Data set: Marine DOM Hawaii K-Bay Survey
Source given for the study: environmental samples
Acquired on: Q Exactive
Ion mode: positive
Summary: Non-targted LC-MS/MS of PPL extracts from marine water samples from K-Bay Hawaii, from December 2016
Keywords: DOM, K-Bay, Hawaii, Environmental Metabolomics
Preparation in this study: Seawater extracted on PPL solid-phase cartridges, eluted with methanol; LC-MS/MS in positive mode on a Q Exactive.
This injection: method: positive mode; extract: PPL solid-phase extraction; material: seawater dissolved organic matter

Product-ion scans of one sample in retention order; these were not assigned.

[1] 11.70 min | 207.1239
dominant (>50%) at m/z 165.113.
intermediate (10-50%) at m/z 83.060; 124.087; 148.087; 166.098; 207.124.
minor (<10%) at m/z 80.948; 81.042; 84.045; 107.060; 125.071; 125.082; 149.060; 149.071; 149.091; 149.108; 150.066; 166.061; 166.119; 167.080; 167.102; 190.098.

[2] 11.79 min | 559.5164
dominant (>50%) at m/z 559.517.
minor (<10%) at m/z 385.179.

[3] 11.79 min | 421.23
dominant (>50%) at m/z 421.233.
intermediate (10-50%) at m/z 80.948; 90.977; 146.982; 158.964; 216.923; 221.055; 226.952; 321.143.
minor (<10%) at m/z 82.945; 89.060; 107.967; 133.086; 141.089; 195.122; 203.044; 218.921; 293.878; 321.177; 322.147; 370.739; 377.327.

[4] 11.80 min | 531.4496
dominant (>50%) at m/z 531.449.
intermediate (10-50%) at m/z 90.977; 158.964; 226.951.
minor (<10%) at m/z 107.967; 159.967; 205.122; 227.956; 243.942; 250.177; 251.182; 385.176; 404.348; 499.424; 500.425.

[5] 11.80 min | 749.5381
dominant (>50%) at m/z 749.541.
intermediate (10-50%) at m/z 385.178; 705.502.
minor (<10%) at m/z 87.044; 90.977; 137.853; 226.953; 327.080; 386.184; 387.178; 579.360; 628.127.

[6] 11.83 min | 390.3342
dominant (>50%) at m/z 149.023; 390.335.
minor (<10%) at m/z 85.055; 95.085; 104.933; 109.065; 129.987; 137.933; 159.964; 167.034; 254.985.

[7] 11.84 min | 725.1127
dominant (>50%) at m/z 385.178.
intermediate (10-50%) at m/z 386.182; 453.166; 521.156.
minor (<10%) at m/z 87.044; 90.977; 158.964; 216.923; 226.952; 454.168; 522.160; 685.437.

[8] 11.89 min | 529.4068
dominant (>50%) at m/z 529.407.
intermediate (10-50%) at m/z 90.977; 158.964; 226.951.

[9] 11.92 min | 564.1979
dominant (>50%) at m/z 282.279; 310.310.
intermediate (10-50%) at m/z 107.967; 209.117; 210.120; 237.112; 238.116; 281.294; 299.305; 309.326; 327.338.
minor (<10%) at m/z 90.977; 92.917; 106.058; 153.055; 181.049; 221.189; 293.171; 308.289; 352.327.

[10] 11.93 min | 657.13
dominant (>50%) at m/z 385.178.
intermediate (10-50%) at m/z 90.977; 101.060; 386.182; 453.166.
minor (<10%) at m/z 80.948; 87.044; 89.060; 133.086; 158.964; 216.923; 226.952; 296.850; 377.028; 454.169; 521.153; 522.151; 551.425.

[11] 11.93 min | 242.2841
dominant (>50%) at m/z 242.284.
intermediate (10-50%) at m/z 85.101; 90.977; 107.967.
minor (<10%) at m/z 77.007; 86.105; 91.928; 99.032; 106.951; 173.126; 175.034; 175.955; 214.752; 232.254.

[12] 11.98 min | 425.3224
dominant (>50%) at m/z 385.178.
intermediate (10-50%) at m/z 425.324.
minor (<10%) at m/z 90.977; 357.148.

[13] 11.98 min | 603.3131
dominant (>50%) at m/z 603.315.
intermediate (10-50%) at m/z 483.365.
minor (<10%) at m/z 142.938; 174.205; 227.128; 270.279; 392.362; 484.371; 586.479.

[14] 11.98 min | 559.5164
dominant (>50%) at m/z 559.517.
minor (<10%) at m/z 192.099; 332.181; 357.145; 385.179; 439.337.

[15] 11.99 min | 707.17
dominant (>50%) at m/z 707.169.
intermediate (10-50%) at m/z 543.449.
minor (<10%) at m/z 89.060; 90.977; 91.058; 112.057; 131.083; 157.917; 162.998; 203.126; 327.078; 353.191; 495.268; 544.453; 545.468; 608.384; 663.451.

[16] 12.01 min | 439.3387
dominant (>50%) at m/z 87.044; 371.163; 439.339.
intermediate (10-50%) at m/z 357.146; 372.166; 399.207.
minor (<10%) at m/z 82.945; 90.977; 91.927; 97.126; 129.987; 304.981; 358.151; 379.768; 380.388.

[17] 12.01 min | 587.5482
dominant (>50%) at m/z 587.549.
intermediate (10-50%) at m/z 87.044; 385.178.
minor (<10%) at m/z 80.948; 81.031; 83.085; 85.064; 90.977; 117.092; 158.964; 189.112; 216.923; 226.952; 227.129; 282.282; 283.261; 329.195; 383.317; 453.165; 469.355; 553.408; 565.384.

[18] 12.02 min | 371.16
dominant (>50%) at m/z 371.163.
minor (<10%) at m/z 90.977; 91.057; 102.002; 139.906; 160.855; 167.981; 178.224; 283.261; 326.333.

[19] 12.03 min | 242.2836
dominant (>50%) at m/z 242.284.
intermediate (10-50%) at m/z 85.101; 107.967.
minor (<10%) at m/z 79.941; 86.105; 90.977; 91.928; 106.951; 175.034; 175.953.

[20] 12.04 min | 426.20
dominant (>50%) at m/z 385.178.
intermediate (10-50%) at m/z 386.182.
minor (<10%) at m/z 90.977.

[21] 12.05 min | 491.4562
dominant (>50%) at m/z 210.185.
intermediate (10-50%) at m/z 211.189; 227.212.
minor (<10%) at m/z 81.070; 95.086; 109.101; 228.215; 474.431; 475.434; 491.458.

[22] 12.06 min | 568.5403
dominant (>50%) at m/z 210.185.
intermediate (10-50%) at m/z 211.189; 227.212; 491.458; 492.460.
minor (<10%) at m/z 89.060; 90.977; 95.085; 109.101; 121.101; 129.987; 158.964; 160.968; 161.018; 226.952; 227.956; 228.215; 228.956; 265.963; 474.429; 475.438; 538.236.

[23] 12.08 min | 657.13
dominant (>50%) at m/z 385.178.
intermediate (10-50%) at m/z 90.977; 386.181; 453.166.
minor (<10%) at m/z 80.948; 83.086; 85.102; 87.044; 89.060; 158.964; 216.923; 226.951; 272.924; 410.320; 426.203; 454.169; 521.154; 553.476.

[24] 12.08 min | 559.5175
dominant (>50%) at m/z 559.517.
intermediate (10-50%) at m/z 278.208.
minor (<10%) at m/z 90.977; 108.933; 135.004; 158.964; 192.842; 226.951; 279.213; 292.741; 297.017; 385.179.

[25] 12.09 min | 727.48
dominant (>50%) at m/z 727.479.
intermediate (10-50%) at m/z 686.437.
minor (<10%) at m/z 101.071; 135.894; 184.889; 252.876; 320.863; 371.161; 385.178; 387.176; 523.652; 541.366; 580.597.

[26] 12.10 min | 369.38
dominant (>50%) at m/z 324.326; 369.384.
intermediate (10-50%) at m/z 90.977; 325.329.
minor (<10%) at m/z 80.948; 85.101; 86.096; 87.977; 104.009; 107.966; 147.014; 148.165.

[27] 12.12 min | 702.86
dominant (>50%) at m/z 158.964; 226.952.
intermediate (10-50%) at m/z 90.977; 362.927.
minor (<10%) at m/z 87.044; 91.057; 158.118; 159.968; 227.955; 294.939; 299.062; 355.070; 363.930; 430.913; 613.565.

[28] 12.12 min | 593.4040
dominant (>50%) at m/z 310.309; 593.402.
intermediate (10-50%) at m/z 309.325; 311.313; 327.337.
minor (<10%) at m/z 101.071; 101.867; 103.986; 109.101; 130.941; 171.817; 184.889; 197.079; 211.095; 252.876; 253.878; 271.713; 320.865; 337.161; 385.177; 397.328.

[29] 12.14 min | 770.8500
dominant (>50%) at m/z 226.952.
intermediate (10-50%) at m/z 90.977; 158.964; 362.926; 430.913.
minor (<10%) at m/z 227.955; 294.938; 363.928.

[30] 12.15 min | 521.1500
dominant (>50%) at m/z 385.179.
intermediate (10-50%) at m/z 87.044; 90.977; 386.182.
minor (<10%) at m/z 80.948; 82.945; 89.121; 124.087; 158.964; 181.949; 216.923; 226.951; 323.741; 453.167; 469.328; 503.393.
